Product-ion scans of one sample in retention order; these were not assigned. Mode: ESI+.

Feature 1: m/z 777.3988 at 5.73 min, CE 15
84.081   184; 424.725   140; 460.339   140; 591.769   145; 623.338   153; 635.338   166; 660.838   219; 665.823   217; 667.340   206; 688.341   143; 689.694   150; 694.831   369; 700.715   237; 703.341   158; 711.651   178; 732.373   278; 746.889   229; 746.974   217; 761.379   158; 761.707   148; 762.725   206; 763.518   158; 764.347   186; 773.335   166; 773.789   217; 774.391   331; 775.826   184; 777.395   1000

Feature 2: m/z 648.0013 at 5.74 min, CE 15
70.064   537; 72.082   537; 99.054   442; 101.074   453; 130.048   379; 171.110   621; 207.111   684; 231.117   379; 233.106   400; 266.124   747; 291.152   389; 294.165   400; 309.846   442; 310.673   421; 311.167   421; 321.207   400; 331.076   494; 352.131   379; 371.742   326; 471.874   347; 523.273   494; 538.204   379; 539.206   389; 585.883   379; 599.076   494; 617.728   547; 634.856   821; 635.778   1000

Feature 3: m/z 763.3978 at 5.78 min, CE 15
84.080   149; 110.070   158; 130.096   145; 172.113   197; 346.085   152; 349.255   145; 403.048   210; 455.397   161; 474.191   223; 518.777   178; 548.936   197; 559.264   152; 569.307   152; 570.300   223; 577.790   171; 600.768   191; 641.621   261; 659.358   354; 683.732   255; 708.974   375; 720.940   236; 726.878   174; 743.384   184; 749.381   178; 750.556   245; 750.774   213; 760.339   181; 763.396   1000

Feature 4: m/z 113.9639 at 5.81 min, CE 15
114.068   1000

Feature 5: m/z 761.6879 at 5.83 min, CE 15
61.885   256; 70.064   333; 84.044   302; 112.896   267; 114.859   231; 119.098   260; 136.076   1000; 217.081   249; 224.101   238; 265.195   278; 364.143   231; 396.170   267; 435.189   245; 441.210   234; 459.738   242; 489.499   238; 490.039   227; 532.104   549; 539.615   242; 568.760   333; 589.417   289; 611.968   242; 657.448   253; 694.536   245; 706.820   282; 716.860   421; 718.007   238; 727.113   245

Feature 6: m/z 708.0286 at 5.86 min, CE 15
70.066   478; 83.060   687; 84.043   642; 116.053   388; 159.082   478; 180.077   478; 190.006   448; 214.188   433; 229.208   492; 231.067   418; 262.888   388; 274.132   582; 336.123   642; 359.218   657; 359.741   537; 361.182   507; 419.201   478; 430.210   597; 457.084   672; 489.213   492; 572.630   507; 614.256   642; 628.334   418; 633.316   1000; 654.356   582; 658.611   791; 702.301   687; 703.843   866

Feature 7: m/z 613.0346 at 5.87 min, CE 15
110.057   657; 110.071   669; 120.081   776; 170.060   433; 183.150   418; 193.105   552; 195.075   478; 217.112   448; 267.077   687; 269.017   612; 335.973   418; 377.723   866; 431.172   791; 447.655   433; 449.716   448; 460.684   418; 473.138   507; 495.274   552; 510.176   911; 517.155   463; 548.296   492; 569.779   970; 574.208   418; 582.330   702; 586.237   448; 599.787   866; 604.303   1000; 608.881   970

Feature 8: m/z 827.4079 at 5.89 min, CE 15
120.081   1000; 141.063   347; 179.083   295; 226.077   376; 232.141   428; 339.155   501; 381.133   295; 393.189   450; 442.211   295; 551.746   568; 565.292   332; 656.428   288; 658.952   583; 686.783   369; 710.348   642; 715.349   288; 720.009   302; 733.454   288; 748.417   450; 752.475   273; 753.227   317; 755.892   280; 769.718   310; 784.363   354; 784.688   273; 801.870   317; 806.409   443; 809.743   273

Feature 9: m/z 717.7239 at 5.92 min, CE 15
84.083   627; 86.095   628; 86.098   406; 110.073   475; 111.054   401; 120.083   993; 129.102   542; 130.086   423; 136.075   465; 232.141   1000; 234.094   423; 237.121   486; 460.252   390; 476.239   620; 508.493   444; 633.827   401; 635.328   648; 654.339   662; 656.622   408; 667.845   761; 689.270   395; 693.001   401; 697.812   500; 711.774   401; 715.060   852; 715.214   880; 715.264   648; 715.591   697

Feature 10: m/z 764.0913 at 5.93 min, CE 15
110.074   560; 115.953   583; 242.104   583; 251.743   548; 405.243   661; 425.279   750; 459.738   560; 464.280   643; 466.177   690; 500.745   619; 595.182   881; 611.660   821; 633.938   964; 635.959   964; 685.577   1000; 689.161   571; 706.865   571; 712.866   583; 713.738   976; 720.832   924; 742.093   893; 745.371   548; 746.362   833; 747.397   833; 754.853   667; 755.096   857; 759.866   810; 760.324   548

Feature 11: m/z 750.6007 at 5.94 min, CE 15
120.082   395; 129.101   565; 223.059   263; 223.129   278; 468.751   304; 531.676   294; 572.826   263; 617.681   273; 635.088   309; 655.808   325; 660.665   428; 666.731   335; 688.689   495; 694.868   314; 695.101   294; 716.596   258; 727.318   462; 728.384   335; 728.723   567; 737.652   289; 739.892   1000; 740.053   490; 742.534   706; 746.644   526; 746.837   433; 747.370   356; 747.563   397; 748.773   304

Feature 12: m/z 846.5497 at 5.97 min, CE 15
86.097   220; 129.104   105; 232.141   241; 710.340   112; 735.608   148; 803.996   143; 804.417   132; 816.861   93; 819.817   99; 821.635   130; 823.070   96; 828.138   95; 828.668   174; 829.984   90; 832.682   91; 833.802   129; 835.412   116; 837.978   90; 840.547   112; 842.430   120; 842.794   156; 843.971   103; 844.124   160; 844.274   130; 844.552   98; 844.824   191; 844.974   125; 846.549   1000

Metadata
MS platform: Waters SYNAPT G2-S
